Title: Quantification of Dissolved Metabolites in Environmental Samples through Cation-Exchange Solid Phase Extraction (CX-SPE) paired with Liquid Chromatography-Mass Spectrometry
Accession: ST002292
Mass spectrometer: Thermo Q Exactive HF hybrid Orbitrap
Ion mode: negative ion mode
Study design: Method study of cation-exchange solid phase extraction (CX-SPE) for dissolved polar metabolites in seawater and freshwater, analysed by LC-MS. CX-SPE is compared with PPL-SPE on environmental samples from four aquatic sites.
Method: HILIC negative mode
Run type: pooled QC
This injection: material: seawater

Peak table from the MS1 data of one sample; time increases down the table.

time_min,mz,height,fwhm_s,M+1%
3.11,156.056,1.0e5,11,-
3.11,178.062,1.0e5,4,-
3.11,120.019,9.8e4,9,-
3.11,137.046,9.0e4,13,-
3.11,164.046,8.7e4,22,-
3.11,117.045,8.2e4,33,-
3.11,187.073,7.9e4,18,-
3.11,255.100,7.7e4,8,-
3.11,155.035,7.7e4,16,-
3.11,108.039,7.2e4,21,-
3.11,121.059,7.1e4,14,-
3.11,230.105,6.8e4,15,-
3.11,122.071,6.7e4,16,-
3.11,211.074,6.7e4,42,-
3.11,224.093,6.5e4,10,-
3.11,229.084,6.1e4,13,-
3.11,159.031,6.1e4,8,-
3.11,193.073,6.0e4,8,-
3.11,251.105,5.1e4,8,-
3.11,257.116,5.0e4,10,-
3.11,137.071,4.8e4,39,-
3.11,240.089,3.9e4,6,-
3.11,149.054,3.9e4,19,-
3.11,176.046,3.7e4,9,-
3.12,61.017,2.9e5,12,-
3.12,169.052,7.7e4,18,-
3.12,227.099,4.9e4,38,-
3.12,182.047,4.0e4,28,-
3.14,181.991,4.9e4,23,-
3.14,160.991,4.2e4,7,-
3.15,165.077,1.5e5,16,-
3.15,69.008,1.5e5,15,-
3.15,107.037,1.3e5,9,-
3.15,84.019,1.0e5,16,-
3.15,188.093,9.2e4,16,-
3.15,76.003,7.4e4,11,-
3.15,94.004,7.0e4,10,-
3.15,123.019,6.8e4,77,-
3.15,237.089,6.4e4,8,-
3.15,128.054,5.7e4,10,-
3.15,192.089,4.5e4,19,-
3.15,164.065,4.0e4,9,-
3.15,195.082,3.6e4,23,-
3.17,196.025,2.4e5,8,-
3.17,61.017,2.2e5,4,-
3.17,152.034,2.0e5,9,-
3.17,140.968,9.7e4,12,-
3.17,211.912,7.7e4,23,-
3.17,199.073,7.5e4,17,-
3.17,191.057,6.3e4,32,-
3.17,146.046,5.8e4,35,-
3.17,328.156,4.7e4,49,-
3.17,131.043,4.6e4,26,-
3.17,183.004,3.7e4,26,-
3.19,218.105,4.1e4,14,-
3.19,130.057,3.8e4,10,-
3.19,205.050,3.7e4,14,-
3.20,104.024,1.1e5,11,-
3.20,117.019,5.0e4,16,-
3.20,119.043,4.0e4,32,-
3.22,61.001,2.6e5,5,-
3.22,167.053,1.0e5,15,-
3.22,138.986,4.4e4,15,-
3.23,131.070,1.3e5,24,-
3.23,94.992,6.0e4,19,-
3.23,288.909,5.9e4,9,-
3.23,248.080,4.9e4,38,-
3.23,183.992,4.3e4,8,-
3.25,108.995,3.7e4,40,-
3.26,128.941,5.9e4,7,-
3.26,382.207,3.8e4,8,-
3.26,78.918,3.8e4,14,-
3.28,420.170,4.5e4,27,-
3.28,157.086,4.4e4,33,-
3.30,185.082,1.4e5,28,-
3.30,110.024,1.1e5,35,-
3.30,111.008,3.7e4,5,-
3.31,142.014,4.0e4,12,-
3.34,167.053,1.0e5,12,-
3.34,170.082,4.6e4,23,-
3.37,168.030,1.4e5,11,-
3.37,386.183,3.9e4,32,-
3.39,61.116,1.8e5,11,-
3.39,215.002,1.5e5,12,-
3.39,122.071,6.0e4,19,-
3.39,88.039,5.3e4,26,-
3.41,129.055,7.3e4,47,-
3.41,242.013,5.9e4,20,-
3.41,136.039,5.1e4,10,-
3.41,260.129,4.6e4,6,-
3.42,166.957,4.6e4,39,-
3.42,141.074,3.7e4,30,-
3.44,230.013,4.0e4,8,-
3.45,183.008,9.8e4,15,-
3.45,237.089,6.1e4,16,-
3.45,202.978,5.5e4,13,-
3.47,61.001,2.9e5,8,-
3.47,108.056,2.3e5,14,-
3.47,177.078,2.1e5,13,-
3.47,189.078,1.6e5,9,-
3.47,199.007,1.2e5,4,-
3.47,179.057,1.1e5,7,-
3.47,265.148,9.0e4,12,-
3.47,204.089,8.0e4,13,-
3.47,117.019,6.1e4,45,-
3.47,158.035,4.2e4,30,-
3.47,156.944,4.1e4,8,-
3.47,175.098,3.9e4,7,-
3.47,474.287,3.8e4,5,-
3.47,187.081,3.7e4,7,-
3.47,172.142,3.7e4,9,-
3.48,90.009,2.8e5,8,-
3.48,93.008,2.5e5,7,-
3.48,134.071,1.7e5,7,-
3.48,108.019,1.6e5,7,-
3.48,67.029,1.6e5,13,-
3.48,162.078,1.6e5,13,-
3.48,89.013,1.5e5,13,-
3.48,160.051,1.4e5,9,-
3.48,123.067,1.3e5,11,-
3.48,69.008,1.3e5,8,-
3.48,135.055,1.3e5,7,-
3.48,190.073,1.2e5,14,-
3.48,225.089,1.1e5,8,-
3.48,160.062,1.0e5,8,-
3.48,104.024,9.8e4,7,-
3.48,228.089,9.2e4,10,-
3.48,98.035,8.3e4,8,-
3.48,79.029,8.2e4,8,-
3.48,142.040,7.8e4,8,-
3.48,135.030,7.6e4,9,-
3.48,158.046,7.5e4,8,-
3.48,164.082,7.4e4,10,-
3.48,176.082,7.2e4,8,-
3.48,93.020,6.8e4,9,-
3.48,200.057,6.4e4,10,-
3.48,193.073,6.1e4,31,-
3.48,176.057,5.8e4,11,-
3.48,138.030,5.8e4,10,-
3.48,146.054,5.2e4,8,-
3.48,182.047,5.1e4,12,-
3.48,265.157,5.1e4,113,-
3.48,176.094,4.8e4,14,-
3.48,205.073,4.4e4,14,-
3.48,269.249,4.1e4,28,-
3.48,197.083,4.0e4,22,-
3.48,251.105,4.0e4,9,-
3.48,126.030,3.7e4,8,-
3.48,94.963,3.6e4,8,-
3.50,66.009,2.7e5,12,-
3.50,111.055,2.5e5,8,-
3.50,116.024,1.8e5,8,-
3.50,125.035,1.3e5,13,-
3.50,161.046,1.2e5,8,-
3.50,210.078,1.1e5,8,-
3.50,146.035,9.6e4,10,-
3.50,191.093,8.7e4,11,-
3.50,94.040,8.4e4,8,-
3.50,174.067,7.1e4,19,-
3.50,140.046,6.7e4,49,-
3.50,95.060,6.3e4,8,-
3.50,243.100,6.3e4,8,-
3.50,201.089,6.2e4,8,-
3.50,255.100,5.3e4,12,-
3.50,96.019,4.8e4,5,-
3.50,218.105,4.8e4,16,-
3.50,135.035,4.5e4,17,-
3.50,125.899,4.3e4,35,-
3.50,66.017,4.3e4,6,-
3.50,146.046,4.0e4,16,-
3.52,186.078,2.8e5,13,-
3.52,210.059,2.7e5,24,15
3.52,96.056,2.3e5,30,-
3.52,144.056,1.9e5,13,-
3.52,198.078,1.8e5,8,-
3.52,173.083,1.7e5,15,-
3.52,169.069,1.4e5,24,-
3.52,161.083,1.4e5,9,-
3.52,201.023,1.3e5,11,-
3.52,119.060,1.2e5,10,-
3.52,174.078,1.2e5,9,-
3.52,184.062,1.1e5,10,-
3.52,200.094,1.1e5,14,-
3.52,165.077,8.6e4,9,-
3.52,151.062,7.8e4,8,-
3.52,84.027,6.9e4,8,-
3.52,239.106,6.8e4,42,-
3.52,242.105,5.4e4,43,-
3.52,147.019,5.4e4,33,-
3.52,165.041,5.2e4,25,-
3.52,215.105,5.1e4,6,-
3.52,199.062,4.4e4,15,-
3.52,215.068,4.1e4,18,-
3.52,162.030,4.1e4,9,-
3.52,203.057,3.8e4,18,-
3.52,164.065,3.8e4,8,-
3.52,159.030,3.8e4,11,-
3.52,170.072,3.6e4,8,-
3.53,212.132,8.1e4,33,-
3.53,165.019,5.3e4,58,-
3.53,112.014,4.1e4,11,-
3.53,82.960,4.1e4,60,-
3.53,189.089,3.8e4,25,-
3.55,151.051,4.7e4,57,-
3.56,103.039,5.6e4,47,-
3.56,241.085,4.8e4,16,-
3.56,252.100,4.5e4,10,-
3.56,149.065,3.8e4,16,-
3.58,171.972,6.1e4,9,-
3.58,145.040,4.8e4,22,-
3.58,99.044,4.0e4,23,-
3.61,225.981,2.0e5,9,-
3.61,61.998,7.6e4,18,-
3.62,269.103,5.2e4,14,-
3.62,153.030,4.4e4,14,-
3.64,122.035,2.6e5,16,-
3.64,66.009,2.3e5,5,-
3.64,130.050,1.0e5,47,-
3.64,123.067,9.9e4,20,-
3.64,127.075,4.2e4,18,-
3.66,140.985,4.7e4,39,-
3.66,250.145,3.9e4,9,-
3.67,164.002,1.7e5,19,-
3.67,87.019,6.4e4,25,-
3.69,155.070,6.8e4,8,-
3.69,199.061,4.6e4,18,-
3.70,82.953,2.8e5,8,-
3.70,134.046,1.2e5,17,-
3.70,84.950,9.4e4,8,-
3.70,155.988,8.9e4,5,-
3.72,87.008,1.8e5,84,-
3.72,108.019,1.5e5,6,-
3.72,194.076,9.7e4,31,-
3.72,269.042,9.3e4,8,-
3.72,79.029,8.4e4,18,-
3.72,199.098,5.0e4,38,-
3.72,112.050,4.7e4,25,-
3.72,201.089,3.9e4,6,-
3.73,229.063,6.4e4,22,-
3.73,228.089,5.0e4,7,-
3.73,116.958,3.8e4,19,-
3.75,141.000,1.6e5,59,-
3.75,211.912,9.5e4,17,-
3.75,337.331,9.0e4,94,-
3.75,212.132,7.3e4,67,-
3.75,212.235,6.7e4,20,-
3.75,109.028,6.0e4,9,-
3.75,199.073,4.5e4,6,-
3.75,94.996,4.4e4,89,-
3.75,95.028,4.0e4,24,-
3.77,272.019,1.2e5,135,-
3.77,134.046,1.2e5,9,-
3.77,173.957,9.8e4,80,-
3.77,256.029,5.5e4,16,-
3.77,94.931,5.3e4,24,-
3.77,386.183,4.1e4,23,-
3.77,123.008,3.8e4,6,-
3.78,168.992,1.8e5,16,-
3.78,209.999,1.2e5,18,-
3.78,194.906,8.9e4,67,-
3.78,113.023,5.6e4,17,-
3.78,108.021,5.0e4,13,-
3.80,214.080,2.8e5,39,-
3.80,232.924,1.3e5,76,-
3.80,281.249,6.9e4,19,-
3.80,94.962,4.3e4,97,-
3.80,139.014,3.7e4,15,-
3.81,242.013,1.3e5,13,-
3.81,258.921,7.6e4,18,-
3.83,76.987,6.5e4,11,-
3.83,182.009,5.8e4,5,-
3.84,61.001,2.6e5,11,-
3.84,122.967,1.3e5,120,-
3.84,233.155,6.0e4,60,-
3.84,288.909,5.2e4,49,-
3.84,166.957,4.2e4,24,-
3.84,228.205,4.1e4,104,-
3.86,212.135,4.4e4,8,-
3.88,122.035,2.3e5,10,-
3.88,155.946,5.4e4,12,-
3.88,185.154,4.7e4,66,-
3.88,176.057,3.8e4,13,-
3.89,61.017,1.9e5,33,-
3.89,61.116,1.7e5,8,-
3.89,210.932,1.3e5,50,-
3.89,200.002,1.2e5,10,-
3.89,157.086,4.9e4,30,-
3.91,164.107,6.6e4,4,-
3.91,174.067,6.1e4,18,-
3.91,162.959,5.4e4,147,-
3.91,260.129,3.8e4,22,-
3.92,226.181,3.9e4,36,-
3.94,102.055,1.3e5,88,-
3.95,158.126,5.5e4,56,-
3.95,117.091,5.0e4,29,-
3.97,89.013,1.7e5,7,-
3.97,61.998,8.4e4,15,-
3.97,161.035,5.8e4,16,-
3.97,197.083,5.5e4,6,-
3.97,155.035,5.3e4,27,-
3.97,201.089,4.7e4,11,-
3.97,131.043,4.5e4,24,-
3.97,198.954,4.1e4,48,-
3.97,166.014,4.0e4,13,-
3.97,147.056,3.7e4,13,-
3.99,94.040,5.8e4,6,-
4.00,139.998,5.6e4,15,-
4.00,170.101,4.9e4,50,-
4.02,199.073,7.2e4,8,-
4.02,228.089,6.4e4,17,-
4.02,243.100,6.1e4,6,-
4.02,328.156,5.3e4,51,-
4.02,255.100,5.1e4,15,-
4.02,187.097,4.7e4,43,-
4.02,218.105,4.7e4,6,-
4.02,131.061,3.8e4,15,-
4.02,215.093,3.6e4,18,-
4.03,116.029,8.3e4,15,-
4.03,174.954,6.7e4,39,-
4.03,94.997,3.9e4,23,-
4.05,111.019,1.9e5,20,-
4.05,221.154,5.7e4,81,-
4.05,193.073,3.9e4,37,-
4.05,199.062,3.8e4,21,-
4.06,122.035,2.3e5,20,-
4.06,149.083,4.6e4,40,-
4.06,94.931,4.5e4,8,-
4.06,155.942,4.2e4,16,-
4.06,151.051,4.1e4,24,-
4.06,146.046,3.7e4,11,-
4.06,95.028,3.6e4,7,-
4.08,61.116,9.6e4,8,-
4.10,300.980,5.9e4,20,-
4.11,167.053,1.3e5,45,-
4.11,61.027,7.5e4,56,-
4.11,248.080,5.0e4,19,-
4.13,94.992,5.7e4,11,-
4.19,229.001,5.8e4,37,-
4.19,421.170,3.7e4,43,-
4.19,269.249,3.7e4,13,-
4.22,61.115,1.4e5,5,-
4.22,225.089,1.0e5,11,-
4.22,115.029,8.1e4,8,-
4.22,93.018,7.1e4,4,-
4.22,243.100,6.5e4,21,-
4.22,227.105,6.4e4,5,-
4.22,158.072,6.3e4,28,-
4.22,76.987,6.0e4,17,-
4.22,211.074,5.8e4,15,-
4.22,109.051,5.7e4,21,-
4.22,242.105,5.2e4,12,-
4.22,146.054,5.0e4,8,-
4.22,158.035,4.5e4,17,-
4.22,119.048,4.0e4,14,-
4.22,172.051,4.0e4,18,-
4.22,197.083,3.7e4,8,-
4.24,150.030,4.7e4,52,-
4.24,162.030,3.8e4,25,-
4.25,108.044,4.8e4,24,-
4.25,147.030,4.0e4,21,-
4.27,212.236,6.6e4,42,-
4.27,129.018,3.8e4,7,-
4.28,286.912,1.2e5,49,-
4.28,229.993,4.7e4,23,-
4.28,129.060,4.1e4,8,-
4.28,151.039,3.9e4,11,-
4.30,143.107,2.1e5,296,-
4.32,170.082,4.7e4,22,-
4.32,260.129,3.9e4,16,-
4.32,166.957,3.8e4,14,-
4.33,134.071,1.0e5,15,-
4.33,94.040,6.4e4,12,-
4.33,100.003,4.7e4,29,-
4.33,127.075,4.2e4,25,-
4.35,196.065,1.3e5,136,-
4.35,103.039,1.0e5,6,-
4.35,72.992,9.9e4,50,-
4.35,288.058,6.7e4,77,-
4.35,230.105,4.8e4,43,-
4.35,190.503,4.2e4,16,-
4.36,137.035,1.2e5,29,-
4.36,134.972,4.9e4,33,-
4.36,420.170,4.6e4,14,-
4.38,214.080,2.6e5,59,12
4.38,122.024,1.3e5,29,-
4.38,94.931,3.6e4,11,-
4.39,190.001,1.6e5,23,-
4.39,300.980,7.6e4,19,-
4.39,61.027,7.0e4,18,-
4.41,117.055,9.7e4,24,-
4.41,199.097,3.8e4,13,-
4.41,379.138,3.7e4,26,-
4.44,141.000,1.6e5,52,-
4.44,178.054,5.1e4,96,-
4.44,119.946,3.9e4,8,-
4.46,313.931,1.3e5,13,-
4.46,206.163,9.0e4,156,-
4.46,241.218,5.3e4,15,-
4.46,125.899,3.8e4,35,-
4.47,122.035,2.0e5,14,-
